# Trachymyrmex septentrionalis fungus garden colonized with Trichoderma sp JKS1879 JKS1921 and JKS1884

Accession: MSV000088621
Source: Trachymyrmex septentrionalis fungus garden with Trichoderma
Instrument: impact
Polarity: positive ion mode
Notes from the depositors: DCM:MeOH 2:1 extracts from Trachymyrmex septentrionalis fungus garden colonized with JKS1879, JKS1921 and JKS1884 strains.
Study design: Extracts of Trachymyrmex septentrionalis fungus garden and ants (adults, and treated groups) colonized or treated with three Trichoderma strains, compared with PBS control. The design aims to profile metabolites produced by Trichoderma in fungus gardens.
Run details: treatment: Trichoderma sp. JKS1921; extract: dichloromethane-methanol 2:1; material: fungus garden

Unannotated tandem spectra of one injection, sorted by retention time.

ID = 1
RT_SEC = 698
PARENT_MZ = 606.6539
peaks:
153.1292 | 2; 267.2611 | 3; 268.2725 | 5; 292.1169 | 2; 301.3240 | 2; 323.3290 | 5;
324.3351 | 3; 338.1339 | 2; 340.3887 | 3; 352.3992 | 3; 590.6621 | 3; 604.6121 | 2;
604.6660 | 4; 606.6553 | 100

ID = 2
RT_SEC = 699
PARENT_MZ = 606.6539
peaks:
123.1173 | 3; 187.1389 | 3; 191.1118 | 3; 267.2667 | 8; 282.3151 | 5; 284.3301 | 4;
296.3303 | 3; 298.3123 | 3; 323.3383 | 7; 326.3774 | 3; 338.3891 | 3; 352.3908 | 3;
370.4232 | 3; 606.6519 | 100

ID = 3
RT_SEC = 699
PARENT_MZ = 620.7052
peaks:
212.9170 | 6; 251.1289 | 5; 282.2721 | 6; 294.9498 | 5; 300.3299 | 6; 393.9610 | 5;
455.9811 | 7; 457.9911 | 9; 475.9910 | 18; 477.9805 | 14; 540.0095 | 32; 558.0145 | 14;
618.6895 | 8; 620.7006 | 100

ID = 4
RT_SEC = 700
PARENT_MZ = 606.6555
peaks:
250.8102 | 3; 267.2668 | 8; 282.2651 | 2; 284.3274 | 4; 285.2923 | 3; 296.3258 | 9;
323.3221 | 5; 324.3300 | 5; 340.3814 | 4; 352.3988 | 5; 590.6321 | 3; 604.3932 | 3;
604.6265 | 5; 606.6540 | 100

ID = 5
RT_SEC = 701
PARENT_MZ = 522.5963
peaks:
109.1054 | 5; 239.2296 | 4; 259.1315 | 4; 267.2650 | 5; 268.3034 | 10; 270.3142 | 10;
282.3124 | 9; 284.3313 | 5; 296.3335 | 7; 300.3250 | 5; 328.3713 | 5; 362.8145 | 5;
520.5919 | 5; 522.5939 | 100

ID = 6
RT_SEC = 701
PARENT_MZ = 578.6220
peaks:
239.2337 | 7; 270.2756 | 6; 270.3162 | 6; 295.3018 | 12; 300.3233 | 12; 323.3380 | 6;
324.3636 | 11; 326.3802 | 10; 338.3792 | 6; 562.5779 | 6; 575.4110 | 10; 576.6179 | 7;
576.6652 | 6; 578.6211 | 100

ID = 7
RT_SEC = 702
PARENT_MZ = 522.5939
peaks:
111.1213 | 5; 125.1365 | 4; 239.1030 | 3; 268.3022 | 9; 270.2856 | 4; 282.3184 | 4;
296.3464 | 5; 298.3173 | 3; 328.3523 | 3; 329.3571 | 4; 356.3904 | 10; 506.5658 | 8;
520.5861 | 9; 522.5948 | 100

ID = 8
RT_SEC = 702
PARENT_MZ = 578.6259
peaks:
173.0959 | 31; 268.2810 | 29; 270.3152 | 67; 271.3164 | 29; 285.3352 | 33; 300.3213 | 42;
323.3299 | 41; 324.3148 | 35; 326.3789 | 55; 327.3940 | 33; 538.3230 | 33; 562.6230 | 29;
575.4148 | 40; 576.6413 | 100

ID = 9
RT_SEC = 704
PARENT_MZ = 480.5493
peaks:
123.1232 | 1; 155.1137 | 2; 228.2660 | 5; 256.3012 | 3; 282.3109 | 2; 284.3306 | 2;
300.3167 | 2; 323.3274 | 2; 328.3533 | 5; 352.3500 | 3; 352.3811 | 2; 356.3962 | 6;
461.4868 | 2; 480.5476 | 100

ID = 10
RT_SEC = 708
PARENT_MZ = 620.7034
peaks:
141.0662 | 9; 286.9402 | 10; 289.9363 | 14; 331.9503 | 12; 354.9377 | 12; 393.9700 | 11;
413.9795 | 10; 415.9727 | 21; 475.9886 | 10; 477.9873 | 33; 540.0038 | 53; 541.0063 | 10;
558.0225 | 32; 620.7064 | 100

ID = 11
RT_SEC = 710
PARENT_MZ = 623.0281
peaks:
254.9327 | 10; 393.9645 | 17; 413.9715 | 29; 415.9707 | 19; 455.9785 | 12; 457.9803 | 11;
475.9928 | 29; 476.9965 | 12; 477.9881 | 34; 540.0060 | 80; 558.0164 | 54; 559.0164 | 11;
620.7029 | 71; 623.0293 | 100

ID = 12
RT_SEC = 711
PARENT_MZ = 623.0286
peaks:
204.9714 | 11; 212.9104 | 13; 289.9433 | 17; 351.9567 | 14; 393.9677 | 30; 456.0002 | 21;
475.9882 | 17; 477.9838 | 28; 540.0076 | 75; 541.0091 | 14; 558.0154 | 24; 620.6333 | 14;
620.7006 | 69; 623.0302 | 100

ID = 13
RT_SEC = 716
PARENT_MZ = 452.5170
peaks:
200.2372 | 8; 282.3079 | 12; 293.2436 | 6; 300.3342 | 9; 310.3415 | 5; 328.3521 | 21;
329.3618 | 8; 338.3808 | 5; 382.3770 | 8; 452.5168 | 100

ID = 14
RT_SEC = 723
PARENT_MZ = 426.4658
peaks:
170.1955 | 3; 254.2840 | 6; 272.2941 | 100; 273.2994 | 20; 282.3144 | 6; 300.3243 | 18;
338.3765 | 66; 339.3800 | 19; 340.3869 | 11; 341.3981 | 3; 356.3881 | 47; 357.3932 | 6;
424.4856 | 33; 426.4636 | 15

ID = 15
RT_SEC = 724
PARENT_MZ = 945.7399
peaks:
501.3521 | 16; 573.3786 | 14; 673.4672 | 10; 685.4665 | 100; 686.4668 | 22; 701.4463 | 9;
701.4739 | 11; 797.5911 | 21; 798.5933 | 19; 799.5938 | 8; 815.5983 | 89; 816.6096 | 37;
817.6124 | 9; 945.7394 | 56

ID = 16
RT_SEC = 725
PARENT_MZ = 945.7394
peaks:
501.3409 | 11; 673.4680 | 23; 674.4662 | 11; 685.4635 | 81; 686.4716 | 31; 687.4591 | 9;
701.4515 | 14; 797.5875 | 24; 798.5967 | 20; 799.5901 | 14; 815.6007 | 100; 816.6078 | 62;
817.6074 | 15; 945.7386 | 59

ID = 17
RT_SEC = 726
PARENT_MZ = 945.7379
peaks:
291.2322 | 7; 501.3552 | 21; 673.4650 | 17; 685.4694 | 65; 686.4728 | 35; 687.4698 | 12;
701.4688 | 12; 702.4701 | 9; 797.5864 | 29; 798.5832 | 17; 815.6029 | 100; 816.6036 | 64;
817.6026 | 10; 945.7374 | 57

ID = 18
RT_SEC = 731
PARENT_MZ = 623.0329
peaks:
289.9432 | 8; 331.9554 | 15; 351.9601 | 10; 393.9701 | 22; 413.9780 | 14; 415.9708 | 14;
455.9899 | 18; 475.9955 | 22; 477.9893 | 36; 540.0057 | 100; 541.0107 | 11; 558.0176 | 33;
620.7056 | 27; 623.0333 | 99

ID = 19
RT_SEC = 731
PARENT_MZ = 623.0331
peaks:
331.9535 | 12; 351.9619 | 10; 393.9695 | 24; 413.9763 | 15; 415.9717 | 16; 455.9862 | 21;
457.9798 | 7; 475.9950 | 23; 477.9885 | 40; 540.0063 | 100; 541.0117 | 13; 558.0199 | 26;
620.7073 | 20; 623.0350 | 92

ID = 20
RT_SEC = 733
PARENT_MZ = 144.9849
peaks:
100.1118 | 6; 121.9703 | 100; 123.9659 | 26; 131.9568 | 7; 132.0681 | 6; 144.9886 | 5

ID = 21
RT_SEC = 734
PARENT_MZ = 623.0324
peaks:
289.9445 | 10; 331.9528 | 15; 351.9577 | 9; 393.9664 | 19; 413.9761 | 19; 415.9723 | 14;
455.9863 | 12; 457.9817 | 8; 475.9929 | 18; 477.9915 | 34; 540.0046 | 100; 541.0095 | 10;
558.0150 | 32; 623.0330 | 83

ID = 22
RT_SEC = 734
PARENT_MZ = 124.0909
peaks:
107.0663 | 10; 109.0738 | 2; 120.0839 | 2; 121.1010 | 1; 122.1018 | 7; 124.0909 | 100

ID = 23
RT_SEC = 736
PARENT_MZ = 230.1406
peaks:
107.0654 | 32; 108.0697 | 5; 113.1283 | 3; 124.0899 | 32; 125.0945 | 6; 131.0653 | 10;
148.0898 | 66; 149.0847 | 33; 172.0883 | 17; 173.0798 | 2; 189.1150 | 25; 190.1033 | 4;
213.1132 | 4; 230.1407 | 100

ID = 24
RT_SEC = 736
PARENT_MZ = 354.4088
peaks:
124.0909 | 4; 148.0889 | 10; 172.0898 | 4; 197.1176 | 3; 213.1201 | 3; 214.1712 | 3;
230.1413 | 17; 231.1464 | 3; 232.1682 | 3; 237.8713 | 2; 254.1371 | 11; 295.1613 | 3;
310.3479 | 3; 354.4082 | 100

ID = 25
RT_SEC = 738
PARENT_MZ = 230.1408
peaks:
107.0653 | 18; 108.0702 | 2; 124.0674 | 3; 124.0903 | 39; 125.0926 | 4; 148.0887 | 24;
149.0851 | 27; 150.0892 | 2; 172.0883 | 6; 189.1138 | 13; 190.0975 | 2; 190.1140 | 2;
213.1121 | 2; 230.1407 | 100

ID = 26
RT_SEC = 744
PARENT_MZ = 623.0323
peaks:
289.9435 | 9; 331.9533 | 12; 351.9587 | 6; 393.9707 | 23; 413.9770 | 14; 415.9709 | 15;
455.9883 | 18; 457.9807 | 7; 475.9926 | 21; 477.9894 | 39; 540.0057 | 100; 541.0060 | 11;
558.0151 | 32; 623.0318 | 96

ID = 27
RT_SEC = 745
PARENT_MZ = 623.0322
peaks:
289.9439 | 7; 331.9538 | 11; 351.9588 | 9; 393.9711 | 18; 413.9774 | 14; 415.9732 | 12;
455.9878 | 20; 457.9824 | 6; 475.9938 | 21; 477.9898 | 36; 540.0063 | 100; 541.0111 | 11;
558.0178 | 32; 623.0326 | 93

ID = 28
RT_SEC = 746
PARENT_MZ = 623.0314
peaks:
289.9453 | 6; 331.9531 | 11; 351.9596 | 9; 393.9709 | 24; 413.9777 | 13; 415.9710 | 14;
455.9868 | 18; 457.9836 | 6; 475.9940 | 22; 477.9879 | 37; 540.0058 | 100; 541.0090 | 12;
558.0159 | 33; 623.0320 | 88

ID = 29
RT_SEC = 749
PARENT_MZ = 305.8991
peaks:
170.8626 | 10; 172.8671 | 14; 190.8749 | 19; 198.9002 | 6; 208.8821 | 12; 217.8900 | 6;
218.8667 | 7; 223.9157 | 6; 224.9010 | 10; 225.8961 | 9; 226.8936 | 100; 231.0408 | 6;
254.8898 | 16; 282.8846 | 14

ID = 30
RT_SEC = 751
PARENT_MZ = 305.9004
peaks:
180.8887 | 12; 190.8784 | 12; 198.8984 | 15; 206.8853 | 14; 208.8861 | 15; 214.8932 | 15;
215.9046 | 20; 224.8983 | 16; 226.8960 | 100; 227.8944 | 12; 231.8945 | 16; 253.8938 | 12;
254.8882 | 22; 282.8813 | 14

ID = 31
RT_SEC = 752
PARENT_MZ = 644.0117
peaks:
123.1198 | 7; 174.0306 | 7; 250.9414 | 11; 266.9191 | 14; 326.8164 | 7; 392.8163 | 7;
420.7224 | 8; 487.6744 | 7; 539.9915 | 7; 570.6636 | 7; 582.0179 | 10; 602.0386 | 8;
622.0290 | 10; 644.0084 | 100

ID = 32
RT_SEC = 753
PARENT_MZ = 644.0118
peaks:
123.1228 | 7; 158.9934 | 8; 207.9758 | 8; 244.8654 | 7; 252.8894 | 7; 266.9036 | 7;
279.9311 | 7; 327.2390 | 8; 406.6963 | 8; 489.7570 | 7; 602.0211 | 10; 622.0173 | 8;
640.0087 | 7; 644.0089 | 100

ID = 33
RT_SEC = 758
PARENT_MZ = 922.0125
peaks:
170.0270 | 3; 445.1606 | 3; 505.3598 | 3; 526.1832 | 3; 602.0170 | 5; 604.7133 | 3;
622.0343 | 17; 623.0174 | 5; 624.0350 | 3; 637.6915 | 4; 677.9785 | 4; 705.9877 | 5;
904.4745 | 3; 922.0129 | 100

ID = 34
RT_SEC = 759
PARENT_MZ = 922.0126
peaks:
232.9489 | 4; 274.8943 | 4; 284.9270 | 3; 318.8751 | 3; 333.1434 | 3; 518.7878 | 3;
600.2021 | 3; 602.0109 | 4; 622.0296 | 18; 644.0206 | 3; 651.4136 | 3; 697.9860 | 5;
789.9838 | 3; 922.0116 | 100

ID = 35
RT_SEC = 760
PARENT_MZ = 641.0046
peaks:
236.9196 | 15; 289.9254 | 18; 339.0097 | 16; 465.7302 | 15; 473.2745 | 13; 528.3861 | 13;
540.0238 | 13; 541.6945 | 13; 581.9951 | 13; 602.0322 | 100; 603.0265 | 17; 604.0215 | 19;
621.5938 | 14; 622.0275 | 40

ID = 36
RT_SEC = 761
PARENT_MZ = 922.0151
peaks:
228.9448 | 3; 245.0828 | 3; 305.2501 | 3; 337.2109 | 3; 602.0212 | 2; 608.1267 | 3;
622.0322 | 10; 624.0529 | 3; 677.9577 | 3; 705.9955 | 4; 729.9844 | 5; 789.9788 | 4;
854.9216 | 2; 922.0117 | 100

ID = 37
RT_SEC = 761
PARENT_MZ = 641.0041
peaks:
316.8575 | 5; 351.9500 | 5; 477.2657 | 5; 483.5234 | 5; 518.0987 | 5; 522.6718 | 9;
531.1760 | 8; 539.9871 | 6; 556.1839 | 6; 582.0311 | 9; 602.0239 | 100; 603.0228 | 11;
622.0297 | 9; 641.0092 | 11

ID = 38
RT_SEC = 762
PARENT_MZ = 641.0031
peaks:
351.9926 | 8; 379.7953 | 8; 396.4142 | 10; 445.8003 | 9; 455.9830 | 14; 459.1451 | 7;
470.3628 | 8; 539.9987 | 8; 563.2022 | 7; 601.9654 | 8; 602.0220 | 100; 603.0148 | 21;
622.0390 | 26; 641.0016 | 21

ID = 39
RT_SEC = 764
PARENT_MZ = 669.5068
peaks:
284.9251 | 3; 475.9931 | 4; 477.9966 | 3; 516.3793 | 3; 536.9697 | 3; 539.9993 | 13;
541.0114 | 4; 582.0375 | 3; 602.0190 | 20; 603.0206 | 3; 622.0280 | 100; 623.0240 | 17;
624.0336 | 7; 648.9739 | 4

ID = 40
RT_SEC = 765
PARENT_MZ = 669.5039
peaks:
284.9215 | 3; 349.9631 | 3; 520.0067 | 5; 540.0064 | 12; 585.6314 | 3; 602.0282 | 31;
603.0271 | 4; 622.0302 | 100; 623.0309 | 16; 624.0343 | 3; 640.9958 | 7; 641.5043 | 3;
648.9952 | 3; 659.9728 | 3

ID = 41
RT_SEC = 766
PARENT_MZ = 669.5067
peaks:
247.9073 | 4; 266.9164 | 6; 301.9276 | 3; 477.9923 | 3; 540.0157 | 7; 541.0069 | 3;
582.0174 | 4; 602.0251 | 17; 622.0302 | 100; 623.0300 | 14; 624.0295 | 6; 631.3683 | 3;
640.9691 | 4; 641.0173 | 12

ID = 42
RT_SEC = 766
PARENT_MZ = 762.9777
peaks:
477.9832 | 17; 540.0071 | 23; 602.0256 | 44; 603.0262 | 16; 622.0251 | 22; 675.9744 | 18;
677.9622 | 100; 678.9667 | 20; 693.9768 | 16; 695.9784 | 60; 696.9678 | 16; 705.9807 | 27;
721.9545 | 39; 739.9649 | 61

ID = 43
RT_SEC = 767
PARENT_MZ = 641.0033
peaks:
430.8036 | 5; 435.9707 | 5; 540.0160 | 5; 542.0065 | 5; 558.0039 | 5; 582.0308 | 6;
595.9269 | 6; 601.9406 | 6; 602.0229 | 100; 603.0259 | 21; 604.0195 | 7; 617.9778 | 7;
622.0387 | 11; 641.0042 | 19

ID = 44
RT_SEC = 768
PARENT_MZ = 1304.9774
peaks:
622.0243 | 48; 622.9882 | 7; 682.9561 | 7; 683.9621 | 17; 701.9579 | 100; 702.9518 | 20;
703.9636 | 36; 705.9902 | 7; 711.9557 | 19; 713.9477 | 19; 991.2387 | 8; 1221.1301 | 7;
1243.9515 | 7; 1304.9697 | 21

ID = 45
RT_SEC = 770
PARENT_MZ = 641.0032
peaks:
168.0030 | 5; 337.7209 | 4; 413.9755 | 4; 517.9996 | 6; 540.0104 | 6; 542.0018 | 4;
562.0098 | 5; 582.0275 | 8; 602.0199 | 100; 603.0290 | 17; 604.0174 | 5; 622.0343 | 8;
637.9618 | 5; 641.0026 | 9

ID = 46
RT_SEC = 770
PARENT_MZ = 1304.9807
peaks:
622.0399 | 24; 623.0380 | 9; 644.0016 | 7; 683.9496 | 22; 684.9681 | 7; 685.9426 | 13;
701.9596 | 100; 702.9614 | 24; 703.9546 | 35; 711.9537 | 9; 730.6718 | 7; 739.9675 | 7;
922.2520 | 7; 1304.9943 | 30

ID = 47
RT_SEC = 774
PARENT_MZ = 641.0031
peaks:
265.9384 | 3; 393.9644 | 3; 491.0857 | 3; 512.4313 | 3; 517.9943 | 6; 538.0031 | 3;
539.9994 | 10; 561.9893 | 4; 582.0174 | 9; 602.0193 | 100; 603.0359 | 12; 622.0298 | 10;
637.9732 | 6; 641.0029 | 14

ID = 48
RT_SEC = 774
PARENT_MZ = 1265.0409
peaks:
398.8067 | 5; 542.8027 | 5; 584.0352 | 4; 622.0174 | 20; 643.9454 | 9; 644.0128 | 100;
644.9428 | 4; 645.0087 | 12; 648.9629 | 4; 705.9875 | 5; 715.2851 | 5; 823.8887 | 5;
879.2657 | 5; 1032.4148 | 5

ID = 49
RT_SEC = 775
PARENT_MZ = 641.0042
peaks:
246.9074 | 5; 336.9281 | 7; 455.9903 | 4; 518.0141 | 4; 538.0159 | 7; 540.0120 | 6;
561.9286 | 4; 582.0222 | 11; 602.0211 | 100; 603.0381 | 9; 603.9382 | 3; 622.0367 | 8;
631.5042 | 3; 641.0013 | 19

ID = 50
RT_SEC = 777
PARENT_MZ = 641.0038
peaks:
391.9727 | 3; 455.9588 | 4; 537.9969 | 5; 540.0105 | 7; 540.9233 | 4; 554.7665 | 4;
563.0099 | 4; 582.0104 | 5; 602.0236 | 100; 603.0274 | 20; 604.0163 | 5; 622.0438 | 9;
637.9701 | 6; 640.9998 | 10

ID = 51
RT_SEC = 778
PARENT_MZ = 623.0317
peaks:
289.9428 | 8; 331.9539 | 12; 351.9589 | 10; 393.9704 | 24; 413.9763 | 15; 415.9731 | 15;
455.9875 | 18; 457.9830 | 6; 475.9939 | 21; 477.9887 | 39; 540.0062 | 100; 541.0086 | 11;
558.0172 | 33; 623.0316 | 97

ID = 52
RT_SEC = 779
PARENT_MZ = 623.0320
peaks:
289.9423 | 7; 331.9531 | 11; 351.9591 | 9; 393.9693 | 24; 413.9751 | 15; 415.9706 | 14;
455.9868 | 18; 457.9825 | 7; 475.9927 | 22; 477.9894 | 38; 540.0054 | 100; 541.0081 | 12;
558.0155 | 33; 623.0322 | 91

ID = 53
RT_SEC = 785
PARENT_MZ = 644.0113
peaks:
270.9880 | 6; 336.0074 | 6; 467.7783 | 6; 517.9969 | 9; 540.0223 | 9; 562.0212 | 7;
582.0309 | 7; 583.0238 | 8; 602.0249 | 100; 603.0242 | 26; 604.0319 | 10; 619.9631 | 7;
637.9837 | 8; 644.0159 | 94

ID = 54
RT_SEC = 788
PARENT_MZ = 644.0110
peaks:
227.0260 | 8; 271.9701 | 8; 435.9418 | 7; 455.9857 | 7; 518.0023 | 7; 524.9019 | 7;
562.0018 | 7; 601.9266 | 8; 602.0300 | 66; 603.0205 | 9; 625.0060 | 7; 631.0068 | 7;
639.9777 | 11; 644.0130 | 100

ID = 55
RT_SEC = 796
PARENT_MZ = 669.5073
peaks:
393.9673 | 11; 413.9677 | 4; 478.0137 | 6; 478.9929 | 4; 495.0048 | 5; 521.0026 | 4;
540.0134 | 9; 542.0067 | 4; 602.0269 | 12; 603.0229 | 4; 622.0283 | 100; 622.9753 | 4;
623.0361 | 17; 624.0507 | 5

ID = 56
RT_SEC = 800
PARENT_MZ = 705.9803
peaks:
143.0014 | 8; 323.8107 | 5; 447.0087 | 5; 536.9393 | 6; 559.9558 | 6; 582.0132 | 9;
602.0189 | 44; 603.0294 | 8; 623.0251 | 9; 637.9781 | 5; 638.9855 | 9; 644.0103 | 100;
644.9929 | 8; 705.9814 | 45

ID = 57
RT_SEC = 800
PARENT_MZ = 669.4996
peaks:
393.9703 | 5; 451.9356 | 5; 505.3349 | 4; 516.5212 | 4; 540.0084 | 11; 555.2228 | 5;
570.6956 | 6; 582.0215 | 5; 584.2380 | 4; 602.0167 | 17; 603.0309 | 7; 622.0291 | 100;
623.0355 | 21; 624.0326 | 7

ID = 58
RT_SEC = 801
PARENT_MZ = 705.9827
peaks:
417.9576 | 5; 486.9835 | 8; 517.9945 | 5; 582.0167 | 16; 601.9511 | 5; 602.0201 | 19;
603.0233 | 6; 604.0715 | 5; 622.0569 | 4; 637.9642 | 6; 644.0098 | 100; 644.9973 | 8;
685.9746 | 9; 705.9797 | 59

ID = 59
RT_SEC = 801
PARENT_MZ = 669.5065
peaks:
414.1809 | 3; 416.0000 | 4; 510.9317 | 3; 539.9957 | 6; 540.0402 | 7; 602.0178 | 16;
621.8380 | 3; 621.9539 | 6; 622.0285 | 100; 623.0460 | 14; 640.9532 | 4; 641.0155 | 5

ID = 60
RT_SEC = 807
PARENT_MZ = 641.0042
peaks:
167.0205 | 4; 206.9783 | 4; 211.9653 | 4; 232.0094 | 4; 247.9272 | 5; 415.9698 | 4;
488.7493 | 4; 537.9915 | 4; 540.0056 | 4; 582.0151 | 9; 602.0212 | 100; 603.0182 | 15;
604.0262 | 4; 617.9407 | 4

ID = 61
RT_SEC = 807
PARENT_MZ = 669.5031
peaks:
155.0048 | 3; 306.9683 | 3; 332.9317 | 4; 373.9518 | 3; 435.9563 | 3; 475.9935 | 4;
477.9881 | 7; 540.0077 | 11; 541.0260 | 4; 558.0081 | 3; 582.0364 | 4; 602.0219 | 9;
622.0280 | 100; 623.0317 | 24

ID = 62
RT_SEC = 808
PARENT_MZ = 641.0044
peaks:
246.9276 | 4; 313.1976 | 5; 427.4120 | 5; 475.2984 | 5; 517.9915 | 4; 582.0103 | 5;
602.0230 | 100; 603.0031 | 10; 603.0480 | 10; 630.9506 | 6

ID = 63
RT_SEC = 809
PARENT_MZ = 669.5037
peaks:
212.9113 | 4; 267.9465 | 4; 329.2363 | 4; 334.9549 | 4; 393.9657 | 5; 455.9861 | 5;
537.9546 | 4; 539.9711 | 5; 540.0015 | 8; 582.0210 | 4; 602.0191 | 22; 622.0276 | 100;
623.0306 | 26; 624.0444 | 6

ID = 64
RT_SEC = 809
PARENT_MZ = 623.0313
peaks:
289.9424 | 7; 331.9526 | 12; 351.9602 | 10; 393.9701 | 22; 413.9756 | 15; 415.9720 | 14;
455.9869 | 20; 457.9817 | 6; 475.9914 | 21; 477.9886 | 37; 540.0052 | 99; 541.0069 | 12;
558.0155 | 32; 623.0311 | 100

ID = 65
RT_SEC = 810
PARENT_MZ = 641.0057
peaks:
167.9971 | 6; 306.0150 | 10; 313.1923 | 7; 457.9873 | 11; 484.9029 | 8; 518.0029 | 9;
540.0027 | 12; 582.0248 | 19; 602.0246 | 100; 603.0208 | 22; 604.0195 | 8; 620.9820 | 6;
634.0201 | 7; 640.9982 | 24

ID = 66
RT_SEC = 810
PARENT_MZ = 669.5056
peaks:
248.9833 | 4; 352.0670 | 5; 393.9396 | 4; 455.9816 | 4; 540.0015 | 23; 541.0093 | 6;
541.7781 | 7; 558.0077 | 6; 582.0106 | 9; 602.0252 | 17; 622.0304 | 100; 623.0247 | 20;
624.0334 | 6; 655.9744 | 4

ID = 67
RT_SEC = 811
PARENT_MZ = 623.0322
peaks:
289.9417 | 6; 331.9532 | 11; 351.9600 | 8; 393.9702 | 21; 413.9763 | 14; 415.9721 | 14;
455.9873 | 19; 457.9824 | 6; 475.9925 | 21; 477.9887 | 39; 540.0057 | 100; 541.0087 | 12;
558.0149 | 34; 623.0319 | 99

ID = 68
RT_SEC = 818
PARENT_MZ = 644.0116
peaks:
246.9789 | 6; 320.9213 | 5; 371.1091 | 5; 375.8174 | 5; 455.9807 | 6; 542.0131 | 7;
582.0054 | 11; 582.0443 | 6; 583.0128 | 8; 601.9721 | 8; 602.0192 | 60; 603.0149 | 13;
637.9697 | 7; 644.0125 | 100

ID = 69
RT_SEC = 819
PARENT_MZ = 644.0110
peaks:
126.0034 | 7; 171.9574 | 8; 270.9880 | 11; 373.9586 | 10; 455.9844 | 11; 459.9822 | 9;
540.0297 | 7; 541.9759 | 8; 582.0077 | 13; 602.0206 | 75; 603.0183 | 13; 618.9867 | 8;
637.9777 | 11; 644.0128 | 100

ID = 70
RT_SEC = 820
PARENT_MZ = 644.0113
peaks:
296.0373 | 9; 373.9471 | 6; 455.9960 | 16; 460.9825 | 7; 502.0133 | 8; 519.9905 | 6;
562.0145 | 7; 582.0134 | 12; 602.0225 | 51; 602.9883 | 8; 603.0278 | 17; 619.9643 | 9;
637.9724 | 8; 644.0106 | 100

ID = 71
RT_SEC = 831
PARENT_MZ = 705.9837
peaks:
347.0006 | 6; 372.9368 | 6; 382.9288 | 6; 528.7946 | 6; 538.0323 | 6; 562.0214 | 6;
579.9552 | 6; 582.0154 | 10; 602.0212 | 65; 622.0375 | 12; 644.0103 | 100; 645.0188 | 21;
652.3292 | 6; 705.9828 | 42

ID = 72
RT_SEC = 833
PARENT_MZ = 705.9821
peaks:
410.9137 | 5; 485.3589 | 6; 519.0021 | 6; 562.0107 | 6; 582.0198 | 14; 602.0176 | 48;
622.0257 | 19; 627.5017 | 5; 644.0129 | 100; 645.0265 | 34; 646.0027 | 7; 678.0229 | 5;
685.9651 | 11; 686.9883 | 5

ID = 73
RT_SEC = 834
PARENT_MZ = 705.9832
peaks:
371.9768 | 4; 384.8988 | 5; 458.9697 | 4; 495.9333 | 5; 557.6878 | 5; 582.0240 | 11;
602.0263 | 31; 603.0218 | 9; 644.0052 | 100; 645.0069 | 12; 645.0483 | 7; 665.9673 | 7;
685.9716 | 10; 705.9808 | 48

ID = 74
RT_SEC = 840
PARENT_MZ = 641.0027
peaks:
163.0384 | 3; 290.9869 | 5; 331.9584 | 4; 454.1565 | 4; 455.9825 | 5; 518.0257 | 4;
540.0050 | 6; 563.0153 | 5; 582.0334 | 4; 602.0201 | 100; 603.0212 | 13; 622.0297 | 4;
638.0196 | 4; 641.0028 | 6

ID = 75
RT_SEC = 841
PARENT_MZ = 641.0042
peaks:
211.0779 | 3; 331.1810 | 4; 520.0095 | 5; 537.0327 | 3; 540.0026 | 9; 540.8187 | 4;
541.9957 | 4; 582.0165 | 4; 601.9103 | 3; 602.0203 | 100; 603.0344 | 9; 625.1057 | 4;
637.9693 | 4; 641.0059 | 17
